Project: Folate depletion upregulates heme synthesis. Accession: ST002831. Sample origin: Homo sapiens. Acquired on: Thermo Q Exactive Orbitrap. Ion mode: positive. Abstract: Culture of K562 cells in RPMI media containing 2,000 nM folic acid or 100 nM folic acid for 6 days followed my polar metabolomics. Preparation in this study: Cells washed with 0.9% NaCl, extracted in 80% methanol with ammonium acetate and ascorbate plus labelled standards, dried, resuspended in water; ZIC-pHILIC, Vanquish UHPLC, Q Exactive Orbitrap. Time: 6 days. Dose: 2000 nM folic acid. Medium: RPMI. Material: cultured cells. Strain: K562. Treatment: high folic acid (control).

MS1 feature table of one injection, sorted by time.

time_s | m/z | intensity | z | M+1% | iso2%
317 | 213.051 | 3.2e5 | - | - | -
317 | 362.086 | 3.1e5 | - | - | -
317 | 250.140 | 2.8e5 | - | - | -
317 | 188.092 | 2.6e5 | - | - | -
317 | 269.077 | 2.2e5 | - | - | -
317 | 213.040 | 1.7e5 | - | - | -
317 | 285.108 | 1.3e5 | - | - | -
317 | 198.088 | 1.3e5 | - | - | -
317 | 303.082 | 1.0e5 | - | - | -
319 | 218.066 | 8.4e5 | 1 | 11 | -
319 | 248.077 | 6.4e5 | - | - | -
319 | 202.071 | 5.9e5 | - | - | -
319 | 113.035 | 5.8e5 | - | - | -
319 | 137.071 | 5.0e5 | - | - | -
319 | 217.118 | 4.3e5 | - | - | -
319 | 434.093 | 3.6e5 | - | - | -
319 | 174.090 | 3.5e5 | - | - | -
319 | 217.097 | 2.7e5 | - | - | -
319 | 210.040 | 1.8e5 | - | - | -
319 | 199.089 | 1.4e5 | - | - | -
319 | 343.077 | 1.2e5 | - | - | -
319 | 663.453 | 1.2e5 | - | - | -
319 | 89.107 | 1.0e5 | - | - | -
321 | 223.083 | 7.4e5 | - | - | -
321 | 184.072 | 6.3e5 | - | - | -
321 | 193.090 | 3.2e5 | - | - | -
321 | 231.050 | 2.0e5 | - | - | -
321 | 95.060 | 1.8e5 | - | - | -
321 | 155.062 | 1.4e5 | - | - | -
321 | 111.059 | 1.2e5 | - | - | -
321 | 201.040 | 1.2e5 | - | - | -
321 | 467.188 | 1.1e5 | - | - | -
323 | 144.066 | 1.5e6 | - | - | -
323 | 250.092 | 4.8e5 | - | - | -
323 | 336.177 | 4.3e5 | - | - | -
323 | 209.092 | 2.5e5 | - | - | -
323 | 252.108 | 2.1e5 | - | - | -
323 | 233.040 | 1.8e5 | - | - | -
323 | 132.094 | 1.6e5 | - | - | -
323 | 151.048 | 1.5e5 | - | - | -
323 | 790.623 | 1.3e5 | - | - | -
323 | 707.541 | 1.3e5 | - | - | -
323 | 184.181 | 1.2e5 | - | - | -
323 | 315.119 | 1.2e5 | - | - | -
323 | 191.041 | 1.1e5 | - | - | -
323 | 84.508 | 1.1e5 | - | - | -
323 | 455.188 | 1.1e5 | - | - | -
325 | 330.080 | 9.8e5 | - | - | -
325 | 83.061 | 5.8e5 | - | - | -
325 | 493.167 | 5.0e5 | - | - | -
325 | 488.141 | 4.2e5 | - | - | -
325 | 383.166 | 4.0e5 | - | - | -
325 | 288.071 | 3.7e5 | - | - | -
325 | 189.087 | 3.2e5 | - | - | -
325 | 304.150 | 2.7e5 | - | - | -
325 | 243.170 | 2.7e5 | - | - | -
325 | 221.092 | 2.6e5 | - | - | -
325 | 112.053 | 2.5e5 | - | - | -
325 | 140.082 | 2.4e5 | - | - | -
325 | 336.093 | 2.4e5 | - | - | -
325 | 390.176 | 2.3e5 | - | - | -
325 | 88.039 | 2.0e5 | - | - | -
325 | 140.071 | 1.8e5 | - | - | -
325 | 138.116 | 1.7e5 | - | - | -
325 | 172.116 | 1.7e5 | - | - | -
325 | 383.072 | 1.6e5 | - | - | -
325 | 283.045 | 1.6e5 | - | - | -
325 | 283.092 | 1.6e5 | - | - | -
325 | 228.232 | 1.6e5 | - | - | -
325 | 87.094 | 1.5e5 | - | - | -
325 | 332.218 | 1.4e5 | - | - | -
325 | 346.054 | 1.4e5 | - | - | -
325 | 783.571 | 1.3e5 | - | - | -
325 | 548.162 | 1.2e5 | - | - | -
325 | 704.578 | 1.1e5 | - | - | -
325 | 774.636 | 1.1e5 | - | - | -
325 | 253.075 | 1.1e5 | - | - | -
325 | 241.071 | 1.0e5 | - | - | -
325 | 347.109 | 9.9e4 | - | - | -
325 | 252.098 | 9.8e4 | - | - | -
325 | 371.237 | 9.3e4 | - | - | -
327 | 92.110 | 1.0e6 | - | - | -
327 | 306.082 | 8.7e5 | - | - | -
327 | 132.097 | 8.6e5 | - | - | -
327 | 276.072 | 5.1e5 | - | - | -
327 | 133.099 | 3.7e5 | - | - | -
327 | 132.143 | 2.6e5 | - | - | -
327 | 114.066 | 1.9e5 | - | - | -
327 | 82.053 | 1.7e5 | - | - | -
327 | 132.110 | 1.6e5 | - | - | -
327 | 257.113 | 1.6e5 | - | - | -
327 | 149.064 | 1.6e5 | - | - | -
327 | 720.590 | 1.5e5 | - | - | -
327 | 251.000 | 1.5e5 | - | - | -
327 | 279.059 | 1.4e5 | - | - | -
327 | 226.083 | 1.4e5 | - | - | -
327 | 313.067 | 1.3e5 | - | - | -
327 | 187.127 | 1.2e5 | - | - | -
330 | 132.108 | 5.1e5 | - | - | -
330 | 172.061 | 4.5e5 | - | - | -
330 | 86.099 | 2.4e5 | - | - | -
330 | 220.113 | 2.0e5 | - | - | -
330 | 86.060 | 2.0e5 | - | - | -
330 | 444.150 | 1.8e5 | - | - | -
330 | 132.061 | 1.7e5 | - | - | -
330 | 353.192 | 1.5e5 | - | - | -
330 | 101.035 | 1.3e5 | - | - | -
330 | 178.123 | 1.1e5 | - | - | -
332 | 154.050 | 6.7e5 | - | - | -
332 | 228.196 | 5.3e5 | - | - | -
332 | 230.114 | 2.8e5 | - | - | -
332 | 154.061 | 2.8e5 | - | - | -
332 | 276.156 | 2.7e5 | - | - | -
332 | 331.002 | 2.0e5 | - | - | -
332 | 421.109 | 1.3e5 | - | - | -
332 | 215.139 | 1.3e5 | - | - | -
332 | 243.062 | 1.2e5 | - | - | -
332 | 285.108 | 1.1e5 | - | - | -
332 | 167.044 | 1.1e5 | - | - | -
332 | 286.092 | 1.0e5 | - | - | -
332 | 375.103 | 1.0e5 | - | - | -
334 | 157.061 | 5.5e5 | - | - | -
334 | 259.103 | 3.8e5 | - | - | -
334 | 138.019 | 2.7e5 | - | - | -
334 | 145.061 | 2.2e5 | - | - | -
334 | 161.096 | 2.1e5 | - | - | -
334 | 194.066 | 2.1e5 | - | - | -
334 | 270.109 | 2.0e5 | - | - | -
334 | 227.066 | 2.0e5 | - | - | -
334 | 179.107 | 1.6e5 | - | - | -
334 | 297.129 | 1.6e5 | - | - | -
334 | 288.108 | 1.5e5 | - | - | -
334 | 146.027 | 1.3e5 | - | - | -
334 | 258.098 | 1.2e5 | - | - | -
334 | 221.999 | 1.2e5 | - | - | -
334 | 209.154 | 1.1e5 | - | - | -
334 | 210.088 | 1.1e5 | - | - | -
334 | 408.114 | 1.1e5 | - | - | -
334 | 331.114 | 9.8e4 | - | - | -
334 | 214.119 | 9.7e4 | - | - | -
336 | 202.035 | 1.2e6 | 1 | 10 | -
336 | 126.019 | 1.1e6 | - | - | -
336 | 140.034 | 3.9e5 | - | - | -
336 | 236.023 | 3.6e5 | - | - | -
336 | 113.023 | 2.7e5 | - | - | -
336 | 131.082 | 1.3e5 | - | - | -
336 | 214.180 | 1.2e5 | - | - | -
336 | 260.124 | 1.2e5 | - | - | -
336 | 663.454 | 1.2e5 | - | - | -
336 | 270.061 | 1.2e5 | - | - | -
336 | 100.039 | 1.2e5 | - | - | -
336 | 103.039 | 1.1e5 | - | - | -
336 | 85.029 | 1.1e5 | - | - | -
338 | 225.051 | 3.4e5 | - | - | -
338 | 206.049 | 1.7e5 | - | - | -
338 | 137.024 | 1.6e5 | - | - | -
338 | 304.139 | 1.4e5 | - | - | -
338 | 166.014 | 1.4e5 | - | - | -
338 | 321.082 | 1.2e5 | - | - | -
338 | 261.121 | 9.1e4 | - | - | -
340 | 190.071 | 9.8e5 | - | - | -
340 | 288.119 | 3.3e5 | - | - | -
340 | 278.107 | 2.1e5 | - | - | -
340 | 358.114 | 1.4e5 | - | - | -
340 | 143.034 | 1.1e5 | - | - | -
340 | 150.055 | 1.0e5 | - | - | -
340 | 184.181 | 9.3e4 | - | - | -
343 | 103.050 | 3.9e5 | - | - | -
343 | 168.066 | 3.3e5 | - | - | -
343 | 296.124 | 1.8e5 | - | - | -
343 | 159.117 | 1.1e5 | - | - | -
343 | 197.056 | 9.7e4 | - | - | -
345 | 300.121 | 1.4e6 | 1 | 12 | -
345 | 221.077 | 5.4e5 | - | - | -
345 | 132.097 | 2.3e5 | - | - | -
345 | 251.000 | 1.4e5 | - | - | -
345 | 420.332 | 1.2e5 | - | - | -
345 | 251.047 | 1.0e5 | - | - | -
345 | 356.280 | 1.0e5 | - | - | -
345 | 198.077 | 9.9e4 | - | - | -
347 | 130.050 | 1.3e6 | - | - | -
347 | 145.050 | 4.9e5 | - | - | -
347 | 258.109 | 4.6e5 | - | - | -
347 | 163.080 | 4.5e5 | - | - | -
347 | 280.103 | 1.8e5 | - | - | -
347 | 239.991 | 1.7e5 | - | - | -
347 | 84.509 | 1.0e5 | - | - | -
347 | 146.981 | 9.8e4 | - | - | -
347 | 386.085 | 9.8e4 | - | - | -
347 | 195.123 | 9.5e4 | - | - | -
349 | 224.017 | 1.4e6 | 1 | 9 | -
349 | 211.072 | 9.0e5 | - | - | -
349 | 116.071 | 6.1e5 | - | - | -
349 | 132.097 | 4.9e5 | - | - | -
349 | 336.177 | 3.1e5 | - | - | -
349 | 89.107 | 2.4e5 | - | - | -
349 | 390.176 | 2.0e5 | - | - | -
349 | 203.067 | 1.7e5 | - | - | -
349 | 343.076 | 1.3e5 | - | - | -
349 | 109.101 | 1.3e5 | - | - | -
349 | 746.569 | 1.2e5 | - | - | -
349 | 536.166 | 1.1e5 | - | - | -
349 | 97.991 | 9.3e4 | - | - | -
351 | 155.082 | 1.2e6 | - | - | -
351 | 92.110 | 1.1e6 | - | - | -
351 | 137.046 | 9.6e5 | - | - | -
351 | 245.999 | 6.8e5 | - | - | -
351 | 367.086 | 6.5e5 | - | - | -
351 | 86.099 | 4.1e5 | - | - | -
351 | 219.061 | 3.3e5 | - | - | -
351 | 186.088 | 1.8e5 | - | - | -
351 | 444.150 | 1.6e5 | - | - | -
351 | 86.100 | 1.5e5 | - | - | -
351 | 87.094 | 1.4e5 | - | - | -
351 | 334.161 | 1.4e5 | - | - | -
351 | 88.076 | 1.4e5 | - | - | -
351 | 86.118 | 1.3e5 | - | - | -
351 | 289.140 | 1.1e5 | - | - | -
351 | 201.124 | 1.1e5 | - | - | -
353 | 158.165 | 1.5e6 | 1 | 8 | -
353 | 132.097 | 6.2e5 | - | - | -
353 | 130.159 | 5.8e5 | - | - | -
353 | 370.234 | 5.4e5 | 1 | 22 | -
353 | 211.012 | 5.2e5 | - | - | -
353 | 190.083 | 4.4e5 | - | - | -
353 | 228.098 | 3.7e5 | - | - | -
353 | 118.082 | 2.9e5 | - | - | -
353 | 291.070 | 2.9e5 | - | - | -
353 | 133.099 | 2.8e5 | - | - | -
353 | 226.180 | 2.4e5 | - | - | -
353 | 269.088 | 2.0e5 | - | - | -
353 | 132.061 | 2.0e5 | - | - | -
353 | 124.040 | 1.8e5 | - | - | -
353 | 138.116 | 1.3e5 | - | - | -
353 | 279.159 | 1.3e5 | - | - | -
353 | 307.044 | 1.1e5 | - | - | -
353 | 176.140 | 9.9e4 | - | - | -
353 | 186.096 | 9.9e4 | - | - | -
353 | 236.125 | 9.6e4 | - | - | -
353 | 203.184 | 9.2e4 | - | - | -
356 | 132.107 | 5.6e5 | - | - | -
356 | 235.165 | 2.9e5 | - | - | -
356 | 425.301 | 2.7e5 | - | - | -
356 | 132.109 | 2.4e5 | - | - | -
356 | 353.192 | 1.6e5 | - | - | -
356 | 420.319 | 1.4e5 | - | - | -
356 | 217.107 | 1.1e5 | - | - | -
356 | 264.108 | 9.3e4 | - | - | -
356 | 288.156 | 9.2e4 | - | - | -
356 | 115.076 | 9.1e4 | - | - | -
358 | 144.982 | 2.6e5 | - | - | -
358 | 350.108 | 1.6e5 | - | - | -
358 | 176.066 | 1.5e5 | - | - | -
358 | 118.121 | 1.3e5 | - | - | -
358 | 279.102 | 9.4e4 | - | - | -
360 | 272.077 | 8.5e5 | 1 | 13 | -
360 | 215.066 | 7.0e5 | - | - | -
360 | 140.082 | 2.8e5 | - | - | -
360 | 122.072 | 2.4e5 | - | - | -
362 | 194.093 | 1.1e5 | - | - | -
362 | 257.113 | 1.1e5 | - | - | -
362 | 335.145 | 1.0e5 | - | - | -
362 | 215.139 | 9.9e4 | - | - | -
364 | 281.134 | 2.3e5 | - | - | -
364 | 231.061 | 2.2e5 | - | - | -
364 | 312.069 | 2.1e5 | - | - | -
364 | 174.080 | 1.9e5 | - | - | -
364 | 321.129 | 1.8e5 | - | - | -
364 | 134.118 | 9.5e4 | - | - | -
366 | 201.135 | 2.0e5 | - | - | -
369 | 339.117 | 1.9e5 | - | - | -
369 | 311.085 | 1.4e5 | - | - | -
369 | 151.057 | 1.3e5 | - | - | -
369 | 198.105 | 1.2e5 | - | - | -
371 | 218.114 | 1.7e6 | 1 | 10 | -
371 | 213.087 | 1.4e6 | - | - | -
371 | 201.051 | 9.4e5 | 1 | 9 | -
371 | 199.108 | 9.1e5 | - | - | -
371 | 216.134 | 8.5e5 | - | - | -
371 | 227.079 | 7.4e5 | - | - | -
371 | 146.060 | 6.8e5 | - | - | -
371 | 322.107 | 6.2e5 | - | - | -
371 | 174.059 | 5.0e5 | - | - | -
371 | 159.092 | 3.3e5 | - | - | -
371 | 269.054 | 2.6e5 | - | - | -
371 | 144.081 | 2.4e5 | - | - | -
371 | 195.077 | 2.4e5 | - | - | -
371 | 118.065 | 2.3e5 | - | - | -
371 | 377.146 | 1.8e5 | - | - | -
371 | 183.040 | 1.8e5 | - | - | -
371 | 276.119 | 1.3e5 | - | - | -
371 | 119.086 | 1.3e5 | - | - | -
371 | 425.128 | 1.2e5 | - | - | -
373 | 275.124 | 1.0e6 | 1 | 12 | -
373 | 207.077 | 8.2e5 | 1 | 9 | -
373 | 156.072 | 6.7e5 | - | - | -
373 | 234.077 | 4.6e5 | - | - | -
373 | 246.097 | 4.6e5 | - | - | -
373 | 239.066 | 3.6e5 | - | - | -
373 | 138.049 | 3.1e5 | - | - | -
373 | 132.081 | 2.1e5 | - | - | -
373 | 176.092 | 1.8e5 | - | - | -
373 | 194.023 | 1.8e5 | - | - | -
373 | 87.026 | 1.5e5 | - | - | -
373 | 292.114 | 1.4e5 | - | - | -
373 | 167.082 | 1.4e5 | - | - | -
373 | 283.140 | 1.2e5 | - | - | -
373 | 170.060 | 1.1e5 | - | - | -
373 | 171.138 | 9.7e4 | - | - | -
373 | 205.087 | 9.4e4 | - | - | -
373 | 188.062 | 9.1e4 | - | - | -
375 | 158.081 | 9.1e5 | - | - | -
375 | 243.053 | 4.5e5 | - | - | -
375 | 274.090 | 3.0e5 | - | - | -
375 | 250.051 | 2.6e5 | - | - | -
375 | 150.052 | 1.9e5 | - | - | -
375 | 249.061 | 1.8e5 | - | - | -
375 | 229.099 | 1.5e5 | - | - | -
375 | 307.077 | 1.3e5 | - | - | -
375 | 204.100 | 1.2e5 | - | - | -
377 | 158.093 | 2.1e5 | - | - | -
377 | 364.124 | 1.6e5 | - | - | -
377 | 369.079 | 1.5e5 | - | - | -
377 | 216.098 | 1.2e5 | - | - | -
377 | 279.159 | 9.3e4 | - | - | -
380 | 156.077 | 5.0e5 | - | - | -
382 | 168.077 | 1.2e6 | 1 | 7 | -
382 | 200.165 | 1.8e5 | - | - | -
382 | 146.981 | 1.1e5 | - | - | -
382 | 206.054 | 1.1e5 | - | - | -
384 | 335.106 | 1.3e6 | 1 | 17 | 5
384 | 222.097 | 3.6e5 | - | - | -
384 | 386.085 | 3.3e5 | - | - | -
384 | 182.191 | 2.9e5 | - | - | -
384 | 358.114 | 2.8e5 | - | - | -
384 | 128.954 | 1.9e5 | - | - | -
384 | 117.070 | 1.1e5 | - | - | -
384 | 663.454 | 1.1e5 | - | - | -
384 | 687.215 | 1.1e5 | - | - | -
384 | 349.697 | 1.0e5 | - | - | -
384 | 155.107 | 1.0e5 | - | - | -
386 | 112.051 | 7.8e5 | - | - | -
386 | 198.088 | 6.8e5 | - | - | -
386 | 129.139 | 4.7e5 | - | - | -
386 | 601.335 | 4.0e5 | 1 | 39 | -
386 | 138.055 | 3.4e5 | - | - | -
386 | 266.075 | 3.0e5 | - | - | -
386 | 142.098 | 2.0e5 | - | - | -
386 | 130.061 | 1.7e5 | - | - | -
386 | 301.171 | 1.7e5 | - | - | -
386 | 270.218 | 1.4e5 | - | - | -
386 | 112.112 | 1.4e5 | - | - | -
386 | 299.124 | 1.3e5 | - | - | -
386 | 258.097 | 1.2e5 | - | - | -
386 | 199.119 | 1.1e5 | - | - | -
386 | 313.056 | 1.1e5 | - | - | -
388 | 160.080 | 2.8e5 | - | - | -
388 | 123.041 | 1.5e5 | - | - | -
388 | 155.057 | 1.4e5 | - | - | -
388 | 263.077 | 9.2e4 | - | - | -
390 | 219.098 | 1.1e6 | - | - | -
390 | 217.082 | 9.2e5 | - | - | -
390 | 282.120 | 5.0e5 | - | - | -
390 | 165.051 | 2.1e5 | - | - | -
390 | 331.150 | 1.8e5 | - | - | -
393 | 370.077 | 1.3e6 | - | - | -
393 | 123.055 | 1.2e6 | - | - | -
393 | 233.059 | 9.4e5 | - | - | -
393 | 215.066 | 8.9e5 | - | - | -
393 | 255.109 | 7.0e5 | - | - | -
393 | 310.113 | 6.8e5 | - | - | -
393 | 202.071 | 6.8e5 | - | - | -
393 | 329.098 | 6.7e5 | - | - | -
393 | 243.098 | 6.5e5 | - | - | -
393 | 233.077 | 5.8e5 | - | - | -
393 | 256.082 | 4.4e5 | - | - | -
393 | 244.080 | 4.4e5 | - | - | -
393 | 431.130 | 4.1e5 | - | - | -
393 | 253.130 | 3.6e5 | - | - | -
393 | 262.092 | 3.0e5 | - | - | -
393 | 233.113 | 2.9e5 | - | - | -
393 | 236.077 | 2.8e5 | - | - | -
393 | 213.051 | 2.5e5 | - | - | -
393 | 214.119 | 2.2e5 | - | - | -
393 | 257.113 | 1.7e5 | - | - | -
393 | 309.048 | 1.7e5 | - | - | -
393 | 308.124 | 1.1e5 | - | - | -
395 | 293.074 | 1.5e6 | - | - | -
395 | 172.024 | 1.4e6 | - | - | -
395 | 188.056 | 1.3e6 | - | - | -
395 | 303.082 | 1.3e6 | - | - | -
395 | 214.082 | 1.1e6 | - | - | -
395 | 403.098 | 1.1e6 | - | - | -
395 | 376.087 | 1.0e6 | - | - | -
395 | 460.145 | 1.0e6 | - | - | -
395 | 229.082 | 9.4e5 | - | - | -
395 | 113.035 | 8.9e5 | - | - | -
395 | 200.056 | 8.3e5 | - | - | -
395 | 234.061 | 7.7e5 | - | - | -
395 | 257.077 | 7.7e5 | - | - | -
